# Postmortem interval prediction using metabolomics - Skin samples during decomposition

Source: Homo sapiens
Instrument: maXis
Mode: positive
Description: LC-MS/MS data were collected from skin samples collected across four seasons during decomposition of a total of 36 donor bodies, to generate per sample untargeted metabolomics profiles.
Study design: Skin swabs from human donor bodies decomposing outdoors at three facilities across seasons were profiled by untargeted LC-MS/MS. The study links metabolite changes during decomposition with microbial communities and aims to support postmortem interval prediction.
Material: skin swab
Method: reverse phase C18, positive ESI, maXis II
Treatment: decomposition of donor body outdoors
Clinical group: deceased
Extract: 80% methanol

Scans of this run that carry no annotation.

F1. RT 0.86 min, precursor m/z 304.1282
Mz 105.0730 Int 11
Mz 110.0709 Int 100
Mz 111.0732 Int 21
Mz 127.0438 Int 14
Mz 136.0562 Int 14
Mz 137.0975 Int 12
Mz 144.0974 Int 12
Mz 150.9449 Int 13
Mz 156.0462 Int 11
Mz 156.0775 Int 45
Mz 157.0683 Int 13
Mz 157.0858 Int 13
Mz 171.1129 Int 13
Mz 182.0492 Int 52
Mz 185.8097 Int 3
Mz 187.1039 Int 7
Mz 187.1369 Int 13
Mz 198.0793 Int 26
Mz 200.1290 Int 16
Mz 211.1586 Int 9
Mz 229.0817 Int 12
Mz 231.9978 Int 11
Mz 258.1209 Int 26
Mz 275.0447 Int 13
Mz 276.0697 Int 9
Mz 285.9865 Int 7
Mz 286.1158 Int 64
Mz 286.3348 Int 4
Mz 287.1108 Int 24
Mz 301.1162 Int 12

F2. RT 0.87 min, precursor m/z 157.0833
Mz 102.0177 Int 4
Mz 102.0951 Int 6
Mz 113.0612 Int 7
Mz 115.0793 Int 5
Mz 124.9958 Int 5
Mz 129.0943 Int 6
Mz 139.0302 Int 9
Mz 139.9332 Int 7
Mz 157.0821 Int 100

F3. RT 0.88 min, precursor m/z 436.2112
Mz 79.0489 Int 6
Mz 105.0678 Int 31
Mz 122.0934 Int 100
Mz 123.1028 Int 20
Mz 191.0453 Int 9
Mz 229.0349 Int 6
Mz 229.0462 Int 10
Mz 230.1020 Int 7
Mz 233.0590 Int 10
Mz 234.0763 Int 7
Mz 235.0808 Int 8
Mz 235.1271 Int 6
Mz 251.1098 Int 6
Mz 258.0902 Int 6
Mz 265.1393 Int 6
Mz 285.0599 Int 6
Mz 290.9770 Int 9
Mz 291.2620 Int 3
Mz 301.0868 Int 6
Mz 305.1121 Int 17
Mz 307.0138 Int 3
Mz 309.0832 Int 5
Mz 311.1013 Int 5
Mz 335.0263 Int 9
Mz 337.0340 Int 10
Mz 337.1049 Int 22
Mz 338.1071 Int 5
Mz 339.1227 Int 8
Mz 339.2154 Int 5
Mz 348.0996 Int 8
Mz 348.1499 Int 6
Mz 399.2207 Int 4
Mz 405.1394 Int 9
Mz 434.1664 Int 2

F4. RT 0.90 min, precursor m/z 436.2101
Mz 105.0702 Int 30
Mz 106.0537 Int 6
Mz 106.0722 Int 6
Mz 122.0652 Int 7
Mz 122.0949 Int 100
Mz 123.0950 Int 14
Mz 132.0729 Int 6
Mz 165.0262 Int 3
Mz 166.9958 Int 5
Mz 168.1318 Int 2
Mz 229.1097 Int 4
Mz 234.1108 Int 5
Mz 243.1248 Int 7
Mz 249.0304 Int 6
Mz 252.0704 Int 3
Mz 258.1063 Int 6
Mz 265.0628 Int 6
Mz 265.1593 Int 4
Mz 292.1113 Int 6
Mz 300.0820 Int 4
Mz 302.1817 Int 5
Mz 304.0924 Int 5
Mz 307.1734 Int 9
Mz 335.1433 Int 5
Mz 337.1007 Int 9
Mz 355.1909 Int 3
Mz 379.1158 Int 4
Mz 393.0399 Int 5
Mz 427.6681 Int 2

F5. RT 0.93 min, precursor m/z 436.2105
Mz 105.0321 Int 11
Mz 105.0490 Int 16
Mz 105.0708 Int 54
Mz 122.0961 Int 100
Mz 191.0599 Int 8
Mz 194.1228 Int 10
Mz 223.0563 Int 13
Mz 237.0000 Int 12
Mz 243.1272 Int 9
Mz 257.0918 Int 5
Mz 263.1166 Int 12
Mz 265.0651 Int 7
Mz 285.0999 Int 13
Mz 302.1393 Int 8
Mz 333.1279 Int 10
Mz 335.1429 Int 12
Mz 337.0626 Int 13
Mz 337.0991 Int 30
Mz 338.1143 Int 7
Mz 338.2648 Int 6
Mz 339.2260 Int 10
Mz 342.1255 Int 11
Mz 347.0972 Int 10
Mz 352.0555 Int 8
Mz 370.3474 Int 5
Mz 411.1644 Int 8
Mz 416.1746 Int 8
Mz 434.1222 Int 9

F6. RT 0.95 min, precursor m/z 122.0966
Mz 105.0700 Int 100
Mz 106.0534 Int 8
Mz 106.0702 Int 10
Mz 122.0995 Int 81

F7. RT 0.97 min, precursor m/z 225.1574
Mz 124.0511 Int 23
Mz 124.0736 Int 100
Mz 125.0439 Int 4
Mz 127.1029 Int 11
Mz 157.0751 Int 12
Mz 159.0972 Int 12
Mz 163.1397 Int 12
Mz 167.0192 Int 10
Mz 185.0825 Int 11
Mz 191.1502 Int 8
Mz 208.1026 Int 10
Mz 210.0740 Int 9
Mz 213.0472 Int 3
Mz 220.9932 Int 14

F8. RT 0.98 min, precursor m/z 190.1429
Mz 97.9946 Int 15
Mz 130.1225 Int 38
Mz 135.1154 Int 11
Mz 161.0710 Int 10
Mz 172.1247 Int 47
Mz 173.0644 Int 17
Mz 190.1435 Int 100

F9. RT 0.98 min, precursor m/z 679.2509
Mz 185.0726 Int 4
Mz 194.0795 Int 3
Mz 220.9830 Int 2
Mz 231.0426 Int 2
Mz 335.0956 Int 3
Mz 337.0153 Int 3
Mz 337.1078 Int 68
Mz 337.7141 Int 4
Mz 338.0852 Int 4
Mz 338.1113 Int 7
Mz 339.0674 Int 4
Mz 339.1515 Int 3
Mz 341.1058 Int 3
Mz 360.9106 Int 4
Mz 365.1367 Int 100
Mz 365.3425 Int 2
Mz 366.0998 Int 12
Mz 366.1431 Int 24
Mz 367.1046 Int 4
Mz 367.1406 Int 6
Mz 386.1156 Int 4
Mz 388.0509 Int 2
Mz 422.2951 Int 3
Mz 450.9769 Int 3
Mz 484.0474 Int 2
Mz 518.1566 Int 3
Mz 530.0048 Int 3
Mz 530.0314 Int 4
Mz 543.1635 Int 3
Mz 544.1008 Int 3
Mz 546.7028 Int 2

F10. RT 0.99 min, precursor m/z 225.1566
Mz 105.0280 Int 11
Mz 105.0379 Int 11
Mz 124.0177 Int 8
Mz 124.0738 Int 100
Mz 126.1467 Int 12
Mz 137.9541 Int 4
Mz 163.1173 Int 7
Mz 185.0805 Int 5
Mz 197.0686 Int 10
Mz 201.0050 Int 17

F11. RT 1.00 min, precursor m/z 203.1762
Mz 86.0626 Int 10
Mz 90.0368 Int 5
Mz 102.0619 Int 7
Mz 102.0903 Int 100
Mz 150.9983 Int 11
Mz 156.1433 Int 11
Mz 157.1434 Int 9
Mz 184.0978 Int 11
Mz 185.0815 Int 7

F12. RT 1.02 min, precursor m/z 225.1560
Mz 123.0403 Int 7
Mz 123.0953 Int 14
Mz 124.0080 Int 13
Mz 124.0708 Int 100
Mz 142.0833 Int 18
Mz 143.0736 Int 12
Mz 163.1372 Int 12
Mz 165.0455 Int 4
Mz 190.1618 Int 12
Mz 195.9708 Int 12
Mz 208.0646 Int 10
Mz 219.0176 Int 9

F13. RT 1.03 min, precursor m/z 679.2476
Mz 105.0254 Int 2
Mz 328.9189 Int 2
Mz 337.0986 Int 28
Mz 338.1021 Int 9
Mz 339.1135 Int 2
Mz 365.0735 Int 7
Mz 365.1333 Int 100
Mz 366.1336 Int 14
Mz 390.9507 Int 2
Mz 467.0077 Int 3
Mz 524.0447 Int 2
Mz 580.9661 Int 3
Mz 598.9090 Int 3
Mz 625.9825 Int 2

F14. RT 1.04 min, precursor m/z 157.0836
Mz 139.1073 Int 11
Mz 145.0375 Int 11
Mz 157.0804 Int 100

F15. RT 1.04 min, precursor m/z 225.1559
Mz 102.0867 Int 7
Mz 124.0721 Int 100
Mz 139.0265 Int 8
Mz 176.0663 Int 7
Mz 204.0564 Int 5
Mz 213.9803 Int 8

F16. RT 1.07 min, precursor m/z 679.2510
Mz 243.0918 Int 4
Mz 260.8522 Int 3
Mz 313.8905 Int 3
Mz 323.1070 Int 5
Mz 334.2191 Int 3
Mz 337.0546 Int 5
Mz 337.1057 Int 72
Mz 338.0521 Int 5
Mz 338.1087 Int 20
Mz 346.0081 Int 4
Mz 365.1362 Int 100
Mz 366.0829 Int 13
Mz 366.1339 Int 30
Mz 367.1489 Int 6
Mz 397.0866 Int 3
Mz 462.1515 Int 6
Mz 466.3761 Int 3
Mz 513.0566 Int 4
Mz 536.2130 Int 3
Mz 544.9893 Int 3
Mz 547.0872 Int 4
Mz 551.4182 Int 4

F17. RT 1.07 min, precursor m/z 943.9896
Mz 177.0394 Int 7
Mz 244.9644 Int 9
Mz 257.1747 Int 9
Mz 339.2085 Int 3
Mz 451.9616 Int 8
Mz 465.3896 Int 2
Mz 499.0382 Int 6
Mz 502.9868 Int 3
Mz 598.8436 Int 5
Mz 639.7675 Int 5
Mz 663.3655 Int 2
Mz 686.9702 Int 7
Mz 718.1443 Int 2
Mz 755.0513 Int 4
Mz 772.7690 Int 5
Mz 789.9977 Int 6
Mz 943.9949 Int 100

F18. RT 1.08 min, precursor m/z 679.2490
Mz 267.9690 Int 3
Mz 333.1500 Int 4
Mz 336.0007 Int 3
Mz 336.9935 Int 3
Mz 337.0607 Int 8
Mz 337.1045 Int 49
Mz 338.0584 Int 4
Mz 338.1140 Int 26
Mz 339.9793 Int 3
Mz 365.0598 Int 14
Mz 365.1335 Int 100
Mz 365.2170 Int 4
Mz 366.1308 Int 13
Mz 366.1570 Int 11
Mz 367.1193 Int 4
Mz 425.0414 Int 4
Mz 458.1604 Int 7
Mz 525.1556 Int 3
Mz 675.1990 Int 3

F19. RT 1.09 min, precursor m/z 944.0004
Mz 93.8881 Int 10
Mz 254.0727 Int 14
Mz 283.0546 Int 16
Mz 419.9878 Int 5
Mz 468.9471 Int 9
Mz 635.1295 Int 12
Mz 636.7960 Int 10
Mz 735.9399 Int 11
Mz 773.9235 Int 6
Mz 876.1790 Int 7
Mz 943.9954 Int 100

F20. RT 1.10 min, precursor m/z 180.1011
Mz 98.0658 Int 6
Mz 104.9409 Int 4
Mz 105.0698 Int 81
Mz 106.0917 Int 4
Mz 180.0995 Int 100

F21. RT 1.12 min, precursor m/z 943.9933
Mz 281.1866 Int 3
Mz 319.9336 Int 12
Mz 372.9870 Int 12
Mz 387.0346 Int 9
Mz 403.0173 Int 8
Mz 445.0731 Int 6
Mz 458.9200 Int 9
Mz 488.8102 Int 8
Mz 544.8832 Int 4
Mz 627.1840 Int 17
Mz 629.1094 Int 6
Mz 769.7872 Int 3
Mz 943.9842 Int 100

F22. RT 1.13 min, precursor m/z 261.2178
Mz 154.0669 Int 71
Mz 166.1694 Int 76
Mz 184.1619 Int 100
Mz 205.0275 Int 47
Mz 214.1280 Int 44
Mz 215.1480 Int 49
Mz 216.8096 Int 31
Mz 226.0254 Int 27
Mz 229.0767 Int 60
Mz 245.0889 Int 44

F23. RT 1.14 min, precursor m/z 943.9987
Mz 209.0782 Int 8
Mz 233.0496 Int 20
Mz 249.0612 Int 16
Mz 333.0685 Int 13
Mz 340.0909 Int 15
Mz 384.9671 Int 17
Mz 438.1455 Int 5
Mz 456.9495 Int 13
Mz 480.1926 Int 12
Mz 481.1686 Int 8
Mz 560.7901 Int 17
Mz 563.0206 Int 8
Mz 631.9311 Int 8
Mz 725.4858 Int 9
Mz 766.9775 Int 10
Mz 788.8384 Int 7
Mz 943.9871 Int 100

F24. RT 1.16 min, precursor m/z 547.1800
Mz 169.0014 Int 2
Mz 175.0744 Int 7
Mz 188.0713 Int 10
Mz 189.0743 Int 10
Mz 202.1451 Int 9
Mz 205.0984 Int 6
Mz 233.0806 Int 18
Mz 260.2077 Int 8
Mz 284.0423 Int 3
Mz 337.1060 Int 100
Mz 338.0150 Int 8
Mz 338.1097 Int 26
Mz 365.1362 Int 9
Mz 407.1039 Int 6
Mz 417.8731 Int 4
Mz 449.0442 Int 5
Mz 514.3649 Int 5
Mz 530.1667 Int 5

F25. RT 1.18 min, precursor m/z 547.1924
Mz 132.0826 Int 8
Mz 188.0862 Int 8
Mz 205.1018 Int 10
Mz 232.9920 Int 6
Mz 233.0370 Int 10
Mz 233.0631 Int 9
Mz 234.0686 Int 12
Mz 321.2069 Int 5
Mz 337.1032 Int 100
Mz 338.0760 Int 2
Mz 339.1052 Int 11
Mz 340.4228 Int 6
Mz 353.1779 Int 6
Mz 361.0522 Int 6
Mz 365.1444 Int 6
Mz 369.0713 Int 3
Mz 376.0552 Int 8
Mz 389.1001 Int 10
Mz 445.0107 Int 5
Mz 482.2309 Int 7
Mz 500.0432 Int 6
Mz 525.9987 Int 8
Mz 532.2609 Int 8
Mz 544.3163 Int 8
Mz 545.0716 Int 7

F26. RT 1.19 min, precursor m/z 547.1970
Mz 159.0895 Int 11
Mz 164.1020 Int 8
Mz 188.0725 Int 7
Mz 189.0710 Int 8
Mz 199.0889 Int 11
Mz 203.1742 Int 9
Mz 205.0779 Int 10
Mz 205.1009 Int 4
Mz 224.9695 Int 9
Mz 233.0293 Int 6
Mz 233.0815 Int 8
Mz 234.0882 Int 8
Mz 236.9534 Int 7
Mz 247.9245 Int 9
Mz 270.9490 Int 5
Mz 306.9786 Int 11
Mz 337.0487 Int 21
Mz 337.1002 Int 100
Mz 337.2234 Int 8
Mz 338.0588 Int 21
Mz 338.1075 Int 40
Mz 356.0883 Int 8
Mz 365.1473 Int 9
Mz 373.0529 Int 8
Mz 398.1947 Int 7
Mz 408.0249 Int 8
Mz 484.0715 Int 8

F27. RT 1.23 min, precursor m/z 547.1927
Mz 183.0920 Int 7
Mz 188.0523 Int 5
Mz 188.0771 Int 12
Mz 199.0888 Int 14
Mz 207.0639 Int 9
Mz 233.0764 Int 20
Mz 234.0696 Int 5
Mz 235.0978 Int 9
Mz 284.8597 Int 9
Mz 326.0422 Int 4
Mz 327.0978 Int 8
Mz 337.1013 Int 100
Mz 337.1777 Int 6
Mz 338.0825 Int 25
Mz 338.1130 Int 22
Mz 340.1352 Int 6
Mz 365.1356 Int 8
Mz 371.1734 Int 6
Mz 374.1538 Int 10
Mz 377.0820 Int 5
Mz 379.1377 Int 7
Mz 407.0598 Int 7
Mz 434.9700 Int 8
Mz 489.1365 Int 7
Mz 545.2950 Int 10

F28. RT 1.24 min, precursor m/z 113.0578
Mz 113.0604 Int 100
Mz 113.4506 Int 11

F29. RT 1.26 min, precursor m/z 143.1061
Mz 125.0952 Int 37
Mz 143.1080 Int 100

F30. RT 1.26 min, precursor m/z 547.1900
Mz 205.1039 Int 16
Mz 207.0510 Int 6
Mz 221.0519 Int 6
Mz 231.0840 Int 8
Mz 233.0719 Int 6
Mz 233.1114 Int 5
Mz 234.0863 Int 7
Mz 235.9720 Int 8
Mz 285.0214 Int 8
Mz 296.0648 Int 8
Mz 307.1245 Int 9
Mz 319.7904 Int 6
Mz 337.0955 Int 100
Mz 338.0109 Int 5
Mz 338.0428 Int 5
Mz 338.1111 Int 25
Mz 340.7815 Int 3
Mz 341.7839 Int 6
Mz 344.1417 Int 10
Mz 349.0627 Int 5
Mz 365.1311 Int 5
Mz 377.1121 Int 6
Mz 386.0086 Int 6
Mz 397.0021 Int 9
Mz 465.8956 Int 9
Mz 513.1585 Int 8
Mz 544.2739 Int 6

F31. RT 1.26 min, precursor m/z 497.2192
Mz 180.1006 Int 11
Mz 188.0530 Int 7
Mz 283.0261 Int 9
Mz 336.9977 Int 4
Mz 337.0518 Int 13
Mz 337.0967 Int 100
Mz 338.0992 Int 24
Mz 339.1076 Int 5
Mz 340.1169 Int 8
Mz 344.1314 Int 5
Mz 365.0685 Int 6
Mz 365.1437 Int 8
Mz 366.1601 Int 3
Mz 367.0588 Int 4
Mz 381.1182 Int 5
Mz 382.0822 Int 6
Mz 384.1158 Int 7

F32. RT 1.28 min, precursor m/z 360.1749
Mz 105.0408 Int 31
Mz 163.0785 Int 100
Mz 183.0469 Int 4
Mz 205.0892 Int 12
Mz 207.0533 Int 17
Mz 265.0758 Int 12
Mz 312.0279 Int 14
Mz 315.1076 Int 20

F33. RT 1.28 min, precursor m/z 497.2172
Mz 177.0418 Int 8
Mz 188.0780 Int 9
Mz 197.0603 Int 6
Mz 202.1151 Int 6
Mz 241.0568 Int 9
Mz 251.0544 Int 5
Mz 261.0176 Int 10
Mz 305.9899 Int 6
Mz 318.1362 Int 6
Mz 337.0236 Int 9
Mz 337.0987 Int 100
Mz 337.9682 Int 5
Mz 338.0774 Int 6
Mz 338.1109 Int 22
Mz 338.3798 Int 4
Mz 339.1252 Int 9
Mz 339.2103 Int 4
Mz 339.7314 Int 3
Mz 339.8056 Int 4
Mz 340.1100 Int 6
Mz 365.1429 Int 4
Mz 383.1461 Int 10
Mz 486.1318 Int 3

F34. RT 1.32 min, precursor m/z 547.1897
Mz 158.1406 Int 2
Mz 168.9967 Int 5
Mz 187.9160 Int 13
Mz 188.0694 Int 8
Mz 190.0718 Int 10
Mz 204.0556 Int 8
Mz 205.0894 Int 18
Mz 233.0738 Int 11
Mz 285.2006 Int 2
Mz 307.0589 Int 5
Mz 334.2867 Int 3
Mz 337.0376 Int 7
Mz 337.0977 Int 100
Mz 338.0692 Int 10
Mz 338.1006 Int 7
Mz 339.1251 Int 14
Mz 339.1766 Int 6
Mz 340.1095 Int 5
Mz 344.9633 Int 8
Mz 365.1154 Int 14
Mz 365.1410 Int 12
Mz 385.0115 Int 10
Mz 387.1647 Int 8
Mz 389.0988 Int 6
Mz 408.0592 Int 14
Mz 411.9442 Int 4
Mz 436.0412 Int 6
Mz 467.0807 Int 5
Mz 475.0756 Int 11
Mz 544.2007 Int 8

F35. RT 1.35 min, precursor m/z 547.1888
Mz 188.0762 Int 14
Mz 188.9896 Int 15
Mz 233.0738 Int 15
Mz 236.9254 Int 10
Mz 255.0501 Int 8
Mz 303.0657 Int 10
Mz 316.0699 Int 9
Mz 318.9688 Int 10
Mz 319.6859 Int 4
Mz 336.9259 Int 8
Mz 337.1026 Int 100
Mz 338.0366 Int 8
Mz 338.0775 Int 20
Mz 338.1142 Int 19
Mz 343.0140 Int 10
Mz 352.9639 Int 6
Mz 356.1264 Int 8
Mz 365.1328 Int 5
Mz 387.1171 Int 6
Mz 391.0513 Int 14
Mz 391.2593 Int 16
Mz 408.0707 Int 3
Mz 445.7199 Int 12
Mz 471.2432 Int 4
Mz 522.2774 Int 9
Mz 545.1316 Int 8

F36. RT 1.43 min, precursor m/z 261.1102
Mz 119.0829 Int 18
Mz 143.0936 Int 21
Mz 160.0654 Int 24
Mz 177.0529 Int 21
Mz 190.1024 Int 21
Mz 198.1256 Int 20
Mz 203.0980 Int 26
Mz 217.1694 Int 35
Mz 243.0340 Int 20
Mz 245.0929 Int 20
Mz 259.1924 Int 5
Mz 261.1118 Int 100

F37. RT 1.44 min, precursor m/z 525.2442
Mz 183.1030 Int 8
Mz 223.0783 Int 7
Mz 227.0189 Int 4
Mz 279.1406 Int 6
Mz 307.0995 Int 4
Mz 313.2166 Int 7
Mz 336.0862 Int 6
Mz 337.0593 Int 12
Mz 337.1028 Int 11
Mz 338.1180 Int 18
Mz 339.1945 Int 6
Mz 364.1370 Int 10
Mz 364.9308 Int 6
Mz 365.0064 Int 7
Mz 365.1392 Int 100
Mz 366.1374 Int 24
Mz 366.3797 Int 3
Mz 367.0381 Int 8
Mz 368.0100 Int 2
Mz 368.2926 Int 3
Mz 373.1364 Int 6
Mz 478.7669 Int 3
Mz 511.1651 Int 11

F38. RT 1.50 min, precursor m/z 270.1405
Mz 95.0760 Int 61
Mz 107.0794 Int 73
Mz 111.0383 Int 68
Mz 111.0847 Int 69
Mz 178.1311 Int 47
Mz 179.1140 Int 46
Mz 180.1606 Int 61
Mz 207.0343 Int 41
Mz 215.0164 Int 48
Mz 229.1101 Int 51
Mz 229.2257 Int 51
Mz 233.2243 Int 16
Mz 252.0935 Int 65
Mz 252.1438 Int 100
Mz 253.1381 Int 52

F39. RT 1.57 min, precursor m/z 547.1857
Mz 132.0940 Int 10
Mz 155.0646 Int 11
Mz 204.0996 Int 8
Mz 231.0547 Int 14
Mz 233.0630 Int 13
Mz 254.0455 Int 9
Mz 291.0723 Int 10
Mz 291.1046 Int 8
Mz 317.2051 Int 5
Mz 333.0528 Int 4
Mz 337.0298 Int 14
Mz 337.1003 Int 100
Mz 338.0652 Int 8
Mz 338.1016 Int 21
Mz 351.2927 Int 5
Mz 351.3900 Int 3
Mz 358.1490 Int 4
Mz 365.1505 Int 5
Mz 385.0978 Int 6
Mz 390.0813 Int 5
Mz 406.9870 Int 9
Mz 407.0591 Int 4
Mz 516.1423 Int 4
Mz 521.3271 Int 7
Mz 529.0932 Int 5

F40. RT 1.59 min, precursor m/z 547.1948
Mz 186.0419 Int 9
Mz 204.0121 Int 14
Mz 233.0654 Int 16
Mz 236.0863 Int 4
Mz 271.0166 Int 17
Mz 273.1261 Int 7
Mz 282.9635 Int 12
Mz 292.8951 Int 4
Mz 319.2203 Int 8
Mz 337.1024 Int 100
Mz 337.6939 Int 7
Mz 337.9398 Int 15
Mz 338.0403 Int 23
Mz 338.1076 Int 23
Mz 341.9417 Int 3
Mz 344.8972 Int 4
Mz 347.1479 Int 13
Mz 351.9785 Int 9
Mz 356.8990 Int 3
Mz 365.1219 Int 13
Mz 365.1491 Int 14
Mz 366.1414 Int 8
Mz 373.2243 Int 12
Mz 424.6964 Int 13
Mz 507.2232 Int 10
Mz 507.7646 Int 3
Mz 507.9446 Int 11
Mz 513.1449 Int 10
Mz 545.1458 Int 11
Mz 545.3460 Int 9
